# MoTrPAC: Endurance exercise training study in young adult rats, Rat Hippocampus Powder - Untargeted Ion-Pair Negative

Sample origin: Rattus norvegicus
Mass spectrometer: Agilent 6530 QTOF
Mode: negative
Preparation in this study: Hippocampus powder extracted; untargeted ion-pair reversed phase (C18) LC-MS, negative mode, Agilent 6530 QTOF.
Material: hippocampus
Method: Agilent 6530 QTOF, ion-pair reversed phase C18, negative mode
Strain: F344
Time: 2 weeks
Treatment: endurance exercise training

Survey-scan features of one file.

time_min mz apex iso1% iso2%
0.17 692.915 9.8e2 - -
0.17 636.882 9.4e2 - -
0.24 634.928 9.2e2 - -
0.34 456.995 1.1e3 - -
0.34 632.889 8.8e2 - -
0.36 558.963 1.0e3 - -
0.36 662.988 8.6e2 - -
0.37 710.873 8.7e2 - -
0.42 638.973 8.9e2 - -
0.46 1040.038 1.4e3 - -
0.46 616.926 8.9e2 - -
0.47 534.919 1.2e3 - -
0.47 562.984 9.2e2 - -
0.51 634.883 1.1e3 - -
0.51 604.972 8.9e2 - -
0.52 532.919 1.0e3 - -
0.56 594.936 9.8e2 - -
0.56 692.905 9.7e2 - -
0.59 434.951 8.8e2 - -
0.67 638.962 1.1e3 - -
0.67 158.940 1.0e3 - -
0.69 574.949 1.1e3 - -
0.69 662.988 1.0e3 - -
0.71 574.961 1.2e3 - -
0.71 576.939 9.2e2 - -
0.72 600.952 1.0e3 - -
0.74 374.991 1.4e3 - -
0.76 518.951 1.5e3 - -
0.76 545.015 9.3e2 - -
0.76 616.952 9.1e2 - -
0.77 592.939 9.8e2 - -
0.77 640.946 9.5e2 - -
0.79 982.020 1.3e3 - -
0.79 634.882 9.3e2 - -
0.81 116.929 2.1e3 - -
0.86 658.937 1.1e3 - -
0.87 616.921 1.2e3 40 -
0.87 522.971 1.0e3 - -
0.89 340.994 8.5e2 - -
0.94 574.960 1.2e3 - -
0.96 540.972 1.2e3 - -
0.97 1037.930 2.4e3 - -
1.06 592.970 3.3e3 - -
1.06 981.077 3.1e3 - -
1.06 1152.927 1.8e3 - -
1.09 397.006 3.2e3 - -
1.09 690.950 2.2e3 - -
1.09 788.935 2.1e3 - -
1.09 536.956 1.9e3 - -
1.09 1176.915 1.6e3 - -
1.11 1096.896 4.0e3 - -
1.11 666.027 3.9e3 - -
1.11 1146.880 3.7e3 - -
1.11 982.935 3.5e3 74 -
1.11 1146.942 3.4e3 75 -
1.11 942.923 3.4e3 - -
1.11 159.002 3.4e3 - -
1.11 1082.421 3.4e3 123 -
1.11 1180.407 3.3e3 182 -
1.11 1074.431 3.3e3 - -
1.11 1038.852 3.2e3 - -
1.11 968.932 2.9e3 - -
1.11 1171.416 2.9e3 - -
1.11 1106.441 2.8e3 - -
1.11 998.912 2.5e3 - -
1.11 1040.416 2.4e3 - -
1.11 766.009 2.3e3 - -
1.11 966.956 2.3e3 - -
1.11 984.932 2.2e3 - -
1.11 701.056 2.1e3 - -
1.11 897.017 2.0e3 - -
1.11 568.044 1.7e3 - -
1.12 782.982 4.0e3 - -
1.12 999.912 3.9e3 - -
1.12 1195.931 3.9e3 112 75
1.12 1031.926 3.8e3 - -
1.12 1172.417 3.8e3 - -
1.12 1009.024 3.6e3 - -
1.12 1163.429 3.5e3 157 -
1.12 846.017 3.5e3 - -
1.12 1155.440 3.5e3 75 -
1.12 1115.435 3.4e3 113 -
1.12 1124.853 3.4e3 - -
1.12 1015.952 3.3e3 - -
1.12 1048.957 3.2e3 100 -
1.12 748.897 3.1e3 - -
1.12 1073.430 2.9e3 - -
1.12 1188.390 2.9e3 - -
1.12 1025.439 2.8e3 - -
1.12 1065.442 2.8e3 168 -
1.12 1081.421 2.7e3 - -
1.12 1114.435 2.6e3 - -
1.12 1196.437 2.6e3 169 -
1.12 602.989 2.6e3 - -
1.12 650.915 2.4e3 - -
1.12 941.927 2.3e3 - -
1.12 1138.398 2.2e3 - -
1.12 1139.447 2.2e3 - -
1.12 1097.397 2.0e3 - -
1.12 1024.441 2.0e3 - -
